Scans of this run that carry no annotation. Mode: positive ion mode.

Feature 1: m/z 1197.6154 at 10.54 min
strong (>30%): 563.3011 564.3001 635.3203
medium (5-30%): 226.9526 226.9804 561.2837 562.2900 565.3071 568.9755 585.2839 586.2892 590.4373 615.2616 634.2950 634.8713 636.3228 637.3340
weak (<5%): 311.9258 327.2307 363.9383 554.1525 559.9348 561.2053 562.3580 563.1937 566.3091 566.8913 595.1036 620.2064 633.6159 638.3288 878.2864 933.4245 1075.0668 1085.0675 1155.4423

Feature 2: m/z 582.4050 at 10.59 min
strong (>30%): 226.9541 582.3985
medium (5-30%): 158.9644 158.9954 159.1184 170.9648 232.9261 240.2736 242.9360 247.0861 263.1630 269.0947 280.1962 282.3152 283.2327 301.1697 308.8826 325.2145 343.1274 370.1998 371.1654 379.9280 388.8675 415.2787 445.9218 447.9021 448.8728 476.3386 488.8171 493.5534 511.2718 513.0059 515.7593 579.2630 579.4778 579.6215

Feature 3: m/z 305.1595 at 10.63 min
strong (>30%): 305.1555
medium (5-30%): 77.0067 205.8795 300.9038 303.1674

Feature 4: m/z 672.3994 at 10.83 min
strong (>30%): 226.9513 672.3948
medium (5-30%): 148.9116 252.8664 265.9615 269.1502 274.7527 304.9496 317.2245 347.1761 362.9219 378.9201 384.3750 403.1886 404.9408 424.2486 433.2329 434.2069 453.3145 455.3389 456.3469 466.5466 480.5482 503.3074 507.6915 557.7853 601.2668 640.4437 640.9495 641.4509 641.5266 668.9487 669.4645 669.9603 670.3651 670.4630

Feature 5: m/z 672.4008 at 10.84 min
strong (>30%): 672.3980
medium (5-30%): 129.9958 149.0599 158.9611 167.0760 226.9533 235.0848 237.1981 241.1965 257.1476 318.1400 334.8173 362.9260 369.2051 420.2214 432.8356 439.2023 461.2181 469.9578 472.8184 488.3238 492.3695 492.5550 522.6573 540.8838 639.8797 640.4524 640.9448 641.4615 645.3992 647.4435 668.6204 669.4621 669.9205 670.0255 670.4550

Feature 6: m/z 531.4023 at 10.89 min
strong (>30%): 531.3983
medium (5-30%): 107.9670 215.1099 226.9532 495.5574 529.5123
weak (<5%): 146.9868 158.9657 161.8967 183.0988 227.9468 228.9545 243.9361 249.1327 279.1940 298.9145 330.2508 334.8237 425.9227 441.1636 450.9827 466.3308 469.8056 470.0213 517.7943 528.3177 528.4869 528.5524 529.3079 529.3633 529.8192

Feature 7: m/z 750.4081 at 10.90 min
strong (>30%): 709.3828 710.3792 711.3856
medium (5-30%): 177.1637 198.0084 226.9518 242.9310 251.0841 294.9363 311.2897 337.1087 346.7825 352.9021 362.9269 388.8451 402.7843 430.9054 447.8942 479.8146 491.2604 494.5611 522.8289 523.5936 533.3387 533.4904 573.9135 619.3043 682.2420 693.3616 706.5176 712.3828 746.4627 746.8442 747.4504 748.5386 748.8488

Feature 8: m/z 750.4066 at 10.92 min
strong (>30%): 709.3809 710.3833 711.3796
medium (5-30%): 105.0117 112.1153 131.1007 191.1048 226.9535 228.9607 242.9273 261.8857 297.2825 325.2033 338.0876 355.7760 363.2856 379.9082 388.8615 389.8528 420.8246 454.2561 459.7530 468.5385 490.2511 501.5748 564.3988 582.8644 632.4292 655.3256 690.7370 693.3370 694.3535 710.4569 712.3788 723.7888 747.8508

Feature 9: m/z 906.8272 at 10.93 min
strong (>30%): 226.9503 362.9259 702.8657
medium (5-30%): 158.9643 159.9705 174.9538 216.9181 242.9322 258.2338 265.9601 288.9352 292.9171 304.1996 325.2182 336.9283 430.9111 434.9000 441.3152 480.5522 494.5674 498.8969 499.5941 566.8875 633.8976 634.8721 636.8776 645.8188 701.4183 770.8641 771.8611 773.7333 838.8273 860.6299 898.2357 903.0557 903.5536

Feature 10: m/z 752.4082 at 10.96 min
strong (>30%): 709.3809 710.3856 711.3787
medium (5-30%): 147.1201 158.9675 166.8552 207.1126 216.1190 221.1334 226.9499 271.1037 280.8802 345.2809 364.8591 411.3106 417.3142 430.9158 433.9178 441.2994 495.3780 547.7312 580.8167 655.3138 671.3926 687.4324 689.3541 693.3445 694.3370 697.7296 711.4600 712.3884 713.3851 713.5495 746.8787 749.5139 750.4966

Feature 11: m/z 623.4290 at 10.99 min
strong (>30%): 279.1924 367.2273 621.3036 623.4258
medium (5-30%): 119.8323 133.1024 135.0497 184.8920 205.0777 226.9537 243.2111 268.2171 280.1941 281.1964 311.2059 312.7597 340.3563 343.1863 352.8930 352.9402 354.3662 362.9220 368.2261 459.2074 473.2391 492.2356 497.2388 520.2690 526.8466 554.7388 561.2853 562.2822 585.8713 605.9056 606.6958 621.4284

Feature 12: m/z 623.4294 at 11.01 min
strong (>30%): 279.1938 367.2223 621.3057
medium (5-30%): 117.0664 132.9877 168.9903 192.1438 195.0904 199.0746 224.0936 226.9478 243.2023 293.8341 305.2482 308.8968 340.3607 368.2298 383.2484 435.2280 448.2144 459.2036 460.8513 477.4689 492.5506 492.7494 508.5487 516.2524 561.2820 562.2932 605.6380 620.3821 620.4230 620.9116 621.4156 621.5309 623.4263

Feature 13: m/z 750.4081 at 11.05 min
strong (>30%): 709.3802 710.3851 711.3826
medium (5-30%): 712.3814
weak (<5%): 226.9537 693.3496 695.3456 696.3543 713.3860 747.8397

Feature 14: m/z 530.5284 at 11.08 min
strong (>30%): 226.9505 530.5267
medium (5-30%): 90.9775 158.9631 266.9575 362.9264 414.8817 460.3003 528.8132
weak (<5%): 207.1122 227.9504 232.8867 256.9625 270.0622 346.7871 362.9607 376.3021 379.7964 395.3942 396.1663 430.9113 486.3555 488.8737 489.5076 498.8961 500.3018 520.2758 524.8162 526.1530 527.3011 527.4202 528.4380 528.5541

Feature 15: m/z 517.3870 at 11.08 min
strong (>30%): 517.3845
medium (5-30%): 158.9629 188.0962 207.1008 226.9548 241.0760 243.9386 245.0009 252.2403 268.8371 279.1900 280.1964 311.9299 312.9044 381.0930 381.2979 385.1639 401.9470 430.9083 441.3028 455.3053 487.2864 514.5300 515.3116 515.3576 515.4885 515.5384

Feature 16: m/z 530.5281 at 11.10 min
strong (>30%): 530.5276
medium (5-30%): 158.9618 182.8918 184.8943 188.1124 217.1936 226.9507 227.9567 256.9750 269.0947 334.8060 337.1006 362.9202 365.1699 430.9154 443.1774 456.2651 473.4413 511.4473 515.3254 527.2747 527.3345 527.3867 528.5499 528.5931 528.6297
weak (<5%): 90.9755 228.9459 265.9761 414.7921 435.2194 465.2104 488.4729 492.9920 511.3798 528.2866

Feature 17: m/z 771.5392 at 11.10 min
strong (>30%): 226.9522 771.5352
medium (5-30%): 123.0984 137.0950 151.0711 158.9653 176.9362 200.1711 200.9546 203.1159 224.9582 228.9639 238.8990 263.1310 264.1227 286.8144 301.1938 346.1718 362.9296 363.0394 430.9122 431.9165 442.8716 473.0716 495.5645 498.9008 498.9756 518.6288 566.8808 567.8829 585.2988 585.7804 634.8834 701.1596 701.3599 767.9364

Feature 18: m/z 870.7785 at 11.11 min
strong (>30%): 226.9524 430.9130
medium (5-30%): 126.1198 132.9876 158.9648 161.0624 200.9506 217.0821 227.9549 228.9519 251.2359 294.9417 295.0121 301.1731 315.1542 362.7361 362.9240 378.8968 394.8044 441.3024 451.8715 455.3158 456.3119 458.8450 498.9015 542.7340 561.2972 566.8858 579.3100 600.8032 634.8824 657.6005 699.7743 702.8736 807.5485 861.3943

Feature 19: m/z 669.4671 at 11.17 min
strong (>30%): 669.4645
medium (5-30%): 158.9652 226.9510 362.9193 430.9141 666.9790 667.1470
weak (<5%): 151.0415 163.1247 191.2010 214.1506 221.9767 227.9510 242.9237 301.2140 308.9555 312.0275 329.2389 338.8672 369.2615 371.1647 383.2357 431.9075 523.6528 566.8851 567.9074 631.9283 633.8860 636.8358 658.4877 664.4509 667.3995

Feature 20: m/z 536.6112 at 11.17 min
strong (>30%): 536.6100
medium (5-30%): 129.9886 165.0853 196.8842 226.9516 227.9498 254.2826 265.9657 281.2928 284.8253 289.7809 326.3346 336.9721 398.1920 438.4715 439.5140 441.2798 452.7977 453.8000 454.7691 455.3338 471.7920 481.2718 482.5169 494.5270 495.5264 505.2092 518.1838 521.5735 522.6013 525.5765 530.8642 533.2835 533.3479 534.3734 534.5589

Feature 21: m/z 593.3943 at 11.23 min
strong (>30%): 497.2789
medium (5-30%): 119.0839 144.8999 218.9185 226.9534 235.0507 254.2827 283.2557 288.1571 316.2147 320.8664 325.3612 345.0245 362.9187 388.8420 442.2076 456.8358 457.8432 465.5320 497.3353 497.3752 498.2818 499.2700 524.8060 525.2847 545.3934 550.5928 553.3380 553.4662 590.3927 590.4634 590.5776 591.3345 591.3900 591.4930 593.3923

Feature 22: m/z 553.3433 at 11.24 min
strong (>30%): 497.2777 498.2813 508.5425
medium (5-30%): 149.1327 165.1265 175.1143 205.1576 209.1277 235.0541 284.3022 298.3425 336.2522 337.2541 378.3392 399.2022 441.2112 443.2278 472.3666 499.2838 509.5446 543.7407 550.2806 550.5436 550.6266 551.3085 551.3617 551.4251 551.6273 551.8271
weak (<5%): 109.0993 195.1125 217.1144 251.1098 362.9257 450.9413 471.2268

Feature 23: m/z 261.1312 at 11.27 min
strong (>30%): 261.1316
medium (5-30%): 190.9703 192.8866 249.1301 259.1172 259.1410 259.1699 259.2758
weak (<5%): 259.0226

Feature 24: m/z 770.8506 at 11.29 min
strong (>30%): 147.1172 226.9546 362.9241 473.0754 498.9049
medium (5-30%): 107.0879 135.0056 158.9644 162.0640 175.0378 189.1619 227.9530 241.1806 263.1272 294.9332 301.1694 363.9346 401.2203 417.0156 417.9989 428.9308 430.9181 431.8913 435.3186 474.0808 494.5634 499.8959 500.8798 548.0088 560.4436 566.8873 586.1942 634.8739 635.8824 767.5541 768.5315

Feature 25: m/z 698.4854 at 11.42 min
strong (>30%): 226.9530 430.9131 698.4834
medium (5-30%): 134.0177 158.9643 227.9619 244.9443 274.1819 286.9118 294.9434 301.1693 306.9056 337.7436 344.2227 352.9099 362.9279 363.9352 364.9261 395.0333 395.2865 398.0056 431.9077 437.1766 494.5702 495.9477 498.9009 507.1573 559.4356 564.8858 566.8894 634.8672 654.6481 665.4162 695.5525 696.0562 696.5394

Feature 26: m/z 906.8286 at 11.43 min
strong (>30%): 226.9505
medium (5-30%): 158.9634 217.9713 228.9510 265.9627 279.1939 294.9336 317.9157 359.8681 362.9258 402.3690 430.9092 461.2306 469.9179 470.9194 498.9115 505.1915 522.5955 523.6035 566.8998 567.8175 594.3365 625.2507 634.8648 702.4979 702.8685 759.5147 770.8455 770.9220 772.8167 840.8452 902.8505 903.5542 904.5491 904.6394 904.6873

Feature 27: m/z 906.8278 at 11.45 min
strong (>30%): 226.9505 362.9312 770.8545
medium (5-30%): 70.9081 158.9638 218.9367 227.9584 265.9551 293.9639 351.2191 372.1557 401.8474 430.9186 431.9305 446.0106 458.8456 477.2517 494.5650 494.8990 498.9016 523.3448 524.9669 565.2231 566.8893 575.2605 582.7697 599.4680 634.8753 649.4862 702.8557 703.8535 727.5916 769.7143 771.8527 853.0743 903.6449

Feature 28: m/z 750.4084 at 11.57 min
strong (>30%): 709.3798 710.3814 711.3785
medium (5-30%): 226.9542 712.3843
weak (<5%): 498.9061 694.3495 747.8593 750.4122

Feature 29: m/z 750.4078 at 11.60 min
strong (>30%): 709.3796 710.3800 711.3789
medium (5-30%): 158.9603 226.9481 430.9222 494.5622 693.3556 712.3855 746.8444
weak (<5%): 205.0832 209.1274 228.1543 259.1104 282.8707 284.8020 287.1631 335.0570 355.2571 362.9177 362.9442 378.3310 398.8240 401.1884 447.1474 447.8943 455.3383 505.2050 572.4796 621.3136 670.9517 684.3702 709.5611 713.3726 747.8480 748.8442

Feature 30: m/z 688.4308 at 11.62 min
strong (>30%): 685.4292 688.4314
medium (5-30%): 154.1217 158.9615 159.9651 226.9531 242.9234 243.1717 257.0924 258.1146 297.0792 314.1931 360.0489 362.9208 378.3652 388.2779 411.3043 429.2887 430.9055 437.1427 477.0281 510.5551 522.6072 523.1924 560.2824 601.1870 602.4222 608.8629 619.4865 621.4437 636.9105 677.8039 685.2650 686.2083 686.4345 686.6093

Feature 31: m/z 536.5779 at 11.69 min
strong (>30%): 536.5786
medium (5-30%): 226.9527 284.2923 285.2977
weak (<5%): 142.9372 188.0957 228.9515 252.8723 254.2861 265.9590 268.3015 278.8746 282.2683 285.3361 295.1449 309.2354 352.8013 371.0919 421.8170 444.0989 448.7666 453.7878 465.7937 466.2277 471.8915 480.5211 492.5682 494.5434 507.2960 520.5696 532.8654 533.3590 533.4827 534.2607 534.3202 534.6495

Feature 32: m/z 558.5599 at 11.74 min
strong (>30%): 558.5600
medium (5-30%): 95.0832 146.0571 150.9342 157.0190 158.9614 200.8644 209.1334 217.9246 233.1873 251.1477 273.1517 285.0980 286.9493 310.3079 320.8647 330.8484 352.9083 371.1731 434.8998 457.2818 473.2298 474.7024 489.3443 509.5497 510.5514 515.3143 552.7678 555.0389 555.3859 555.4235 555.4657 555.5839 556.3010
weak (<5%): 226.9522 520.5887

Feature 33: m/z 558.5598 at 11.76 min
strong (>30%): 558.5574
medium (5-30%): 146.1176 147.9880 218.9213 226.9534 227.9597 265.9669 287.3174 292.2979 302.1831 308.3098 326.8790 354.8992 381.6882 420.9076 433.2006 434.2451 480.5317 516.5132 524.8622 555.5631 556.3490 556.4382 556.6904
weak (<5%): 555.3259 555.4982 556.5677

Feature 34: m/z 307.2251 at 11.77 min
strong (>30%): 305.1601 307.2236
medium (5-30%): 196.1400 209.1137 210.0530 267.1855 304.3060 305.2133 305.2664

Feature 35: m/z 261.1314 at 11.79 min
strong (>30%): 261.1329
medium (5-30%): 155.1123 259.0974
weak (<5%): 259.0278 259.1656 259.2842

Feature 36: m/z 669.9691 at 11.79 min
strong (>30%): 226.9529 362.9234
medium (5-30%): 158.9631 265.9604 269.1898 279.1981 283.2677 327.2460 348.2863 363.9166 376.3102 381.0312 385.3869 401.9600 430.9167 431.9090 461.3047 490.4993 498.9051 532.6652 532.8351 537.9157 558.5527 603.5245 605.4182 605.4525 634.8758 654.6552 665.9676 666.9952 667.3935 667.5485 667.9825 668.3889 669.9748

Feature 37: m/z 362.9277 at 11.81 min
strong (>30%): 158.9635 226.9515
medium (5-30%): 129.9890 158.9855 161.0120 184.8891 193.0857 217.1204 227.9533 235.1305 263.1341 280.1297 295.0977 322.9753 351.8346 359.2160 360.1785 360.2311 361.1539 361.1942 361.2304

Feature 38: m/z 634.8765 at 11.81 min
strong (>30%): 158.9640 226.9511 362.9277 430.9142
medium (5-30%): 61.0347 90.9775 125.9701 135.0752 150.0919 157.0882 159.9682 228.9675 263.1244 301.1353 301.1871 322.3390 345.2469 357.1707 363.9274 401.8871 401.9309 431.0445 498.8977 501.9279 510.5583 533.2389 536.5818 559.5779 562.3029 565.4404 569.3145 599.8624 631.1846 631.4841 632.3821 632.4385

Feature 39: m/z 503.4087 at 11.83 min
strong (>30%): 503.4066
medium (5-30%): 500.5186 501.3383
weak (<5%): 130.1592 184.8889 223.1382 226.9488 227.9554 228.9552 232.9414 251.1699 252.8738 294.9474 299.0151 301.1750 320.8620 333.1151 365.9807 367.1934 388.8623 413.8688 435.2488 437.2352 440.1537 441.2317 450.4050 461.1803 463.1939 463.3284 492.1134 496.6581 500.3712 500.7559 501.5149

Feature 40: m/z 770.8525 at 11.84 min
strong (>30%): 226.9520 430.9130 498.9009
medium (5-30%): 158.9637 184.8891 198.9510 203.1444 227.9540 236.2397 270.9754 279.1945 294.9296 298.0866 301.1783 301.2044 326.9146 341.1618 352.9593 362.9274 363.9314 373.2737 393.1732 397.2286 435.2488 478.9966 496.8843 512.9296 514.5264 566.8896 573.4096 602.9618 634.8817 702.8687 704.4684 705.4459 768.5239

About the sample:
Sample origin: Cyanobacteria
Mass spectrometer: maXis
Preparation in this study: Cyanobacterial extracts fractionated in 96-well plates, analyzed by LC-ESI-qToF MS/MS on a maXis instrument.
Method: LC-ESI-qToF MS/MS, maXis
Study: Cyanobacteria
Accession: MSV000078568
